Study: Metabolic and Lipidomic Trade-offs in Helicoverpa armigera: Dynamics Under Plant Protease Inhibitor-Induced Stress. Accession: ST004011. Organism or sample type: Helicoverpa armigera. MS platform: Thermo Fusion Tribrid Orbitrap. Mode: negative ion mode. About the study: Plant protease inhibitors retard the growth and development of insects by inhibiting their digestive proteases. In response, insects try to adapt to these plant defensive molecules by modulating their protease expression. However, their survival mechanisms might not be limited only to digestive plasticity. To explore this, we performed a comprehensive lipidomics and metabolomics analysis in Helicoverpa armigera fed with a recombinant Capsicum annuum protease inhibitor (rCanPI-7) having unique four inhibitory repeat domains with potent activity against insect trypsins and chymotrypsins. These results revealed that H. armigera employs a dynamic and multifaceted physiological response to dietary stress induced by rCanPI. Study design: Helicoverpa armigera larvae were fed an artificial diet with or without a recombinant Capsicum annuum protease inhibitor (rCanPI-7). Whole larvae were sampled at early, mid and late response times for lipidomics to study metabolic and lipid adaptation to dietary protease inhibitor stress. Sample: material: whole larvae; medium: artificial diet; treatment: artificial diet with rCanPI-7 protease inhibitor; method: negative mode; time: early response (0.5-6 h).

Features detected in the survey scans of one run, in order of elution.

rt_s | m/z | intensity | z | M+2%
453 | 897.4890 | 1.6e4 | - | -
453 | 640.8385 | 1.5e4 | - | -
453 | 637.4315 | 1.1e4 | - | -
453 | 451.3424 | 1.0e4 | - | -
453 | 752.5134 | 1.0e4 | - | -
455 | 782.8304 | 2.2e4 | - | -
455 | 634.8897 | 9.2e3 | - | -
457 | 481.3350 | 6.5e4 | 1 | -
457 | 792.8591 | 3.0e4 | - | -
457 | 697.5377 | 2.9e4 | 1 | -
457 | 1020.6589 | 2.2e4 | 1 | -
457 | 770.4989 | 2.0e4 | - | -
457 | 568.8395 | 2.0e4 | - | -
457 | 636.8270 | 1.7e4 | - | -
457 | 651.4952 | 1.3e4 | 1 | -
457 | 860.8462 | 1.2e4 | - | -
457 | 313.2744 | 1.1e4 | - | -
457 | 708.8262 | 1.1e4 | - | -
457 | 772.8016 | 1.1e4 | - | -
457 | 605.8871 | 1.1e4 | - | -
457 | 638.8237 | 1.0e4 | - | -
457 | 850.8177 | 1.0e4 | - | -
457 | 345.1038 | 9.7e3 | - | -
457 | 666.8407 | 9.6e3 | - | -
458 | 772.5142 | 3.7e4 | - | -
458 | 977.5983 | 2.7e4 | 1 | -
458 | 931.5941 | 1.4e4 | - | -
458 | 459.8833 | 9.9e3 | - | -
460 | 1013.4742 | 7.5e4 | 1 | -
460 | 862.5813 | 7.2e4 | 1 | -
460 | 723.5528 | 5.5e4 | 1 | 15
460 | 1081.4616 | 4.6e4 | - | -
460 | 775.5324 | 1.8e4 | - | -
460 | 560.3325 | 1.6e4 | - | -
460 | 1150.4522 | 1.5e4 | - | -
460 | 1003.4456 | 1.2e4 | - | -
460 | 651.3805 | 1.1e4 | - | -
462 | 737.5206 | 5.1e4 | 1 | -
464 | 493.3120 | 5.7e4 | 1 | -
464 | 645.2843 | 2.3e4 | - | -
464 | 493.3048 | 2.1e4 | - | -
464 | 699.4692 | 1.5e4 | - | -
464 | 369.1736 | 1.3e4 | - | -
464 | 851.6436 | 1.1e4 | - | -
465 | 619.2816 | 6.3e4 | 1 | 35
465 | 553.3201 | 6.1e4 | 1 | -
465 | 1077.6468 | 4.6e4 | 1 | 30
465 | 1145.6344 | 3.3e4 | 1 | 28
465 | 595.2921 | 3.2e4 | 1 | -
465 | 527.2809 | 2.8e4 | - | -
465 | 691.2811 | 2.6e4 | 1 | -
465 | 759.2685 | 2.4e4 | 1 | -
465 | 577.2967 | 2.1e4 | - | -
465 | 397.3318 | 1.7e4 | - | -
465 | 1135.6058 | 1.3e4 | - | -
465 | 741.3679 | 1.2e4 | - | -
465 | 849.2466 | 1.1e4 | - | -
465 | 892.2344 | 1.1e4 | - | -
465 | 327.2901 | 9.9e3 | - | -
467 | 687.2690 | 6.0e4 | 1 | -
467 | 970.2506 | 1.8e4 | 1 | -
467 | 646.3008 | 1.4e4 | 1 | -
467 | 781.2596 | 1.3e4 | - | -
467 | 714.2888 | 1.2e4 | 1 | -
467 | 864.5871 | 1.0e4 | - | -
467 | 490.0991 | 1.0e4 | - | -
467 | 757.3621 | 1.0e4 | - | -
469 | 511.3096 | 8.1e4 | 1 | -
469 | 901.2599 | 8.1e4 | 1 | 13
469 | 494.3564 | 4.0e4 | 1 | -
469 | 623.2938 | 2.2e4 | - | -
469 | 893.2273 | 1.3e4 | - | -
471 | 755.2564 | 4.2e4 | 1 | 41
471 | 929.5783 | 2.4e4 | 1 | -
471 | 827.2559 | 2.0e4 | 1 | -
471 | 959.2185 | 1.7e4 | 1 | 42
471 | 713.2720 | 1.6e4 | - | -
471 | 599.3852 | 1.3e4 | - | -
471 | 507.3507 | 1.3e4 | - | -
471 | 824.2473 | 1.2e4 | - | -
471 | 963.2300 | 1.1e4 | - | -
472 | 858.5498 | 5.6e4 | 1 | -
472 | 493.3583 | 4.5e4 | - | -
472 | 910.5425 | 2.3e4 | 1 | -
472 | 689.2649 | 1.9e4 | - | -
472 | 550.3885 | 9.5e3 | - | -
474 | 754.5030 | 5.5e4 | 1 | 14
474 | 895.2434 | 1.7e4 | 1 | -
474 | 493.3649 | 1.5e4 | - | -
476 | 1091.5764 | 6.2e4 | 1 | 30
476 | 701.4270 | 5.7e4 | 1 | -
476 | 823.2438 | 3.4e4 | - | -
476 | 836.5660 | 3.3e4 | 1 | 19
476 | 671.2958 | 2.9e4 | 1 | -
476 | 994.5893 | 2.1e4 | 1 | -
476 | 748.5135 | 1.8e4 | 1 | -
476 | 719.5099 | 1.7e4 | - | -
476 | 908.5262 | 1.7e4 | 1 | -
476 | 569.4782 | 1.4e4 | - | -
476 | 825.2404 | 1.3e4 | - | -
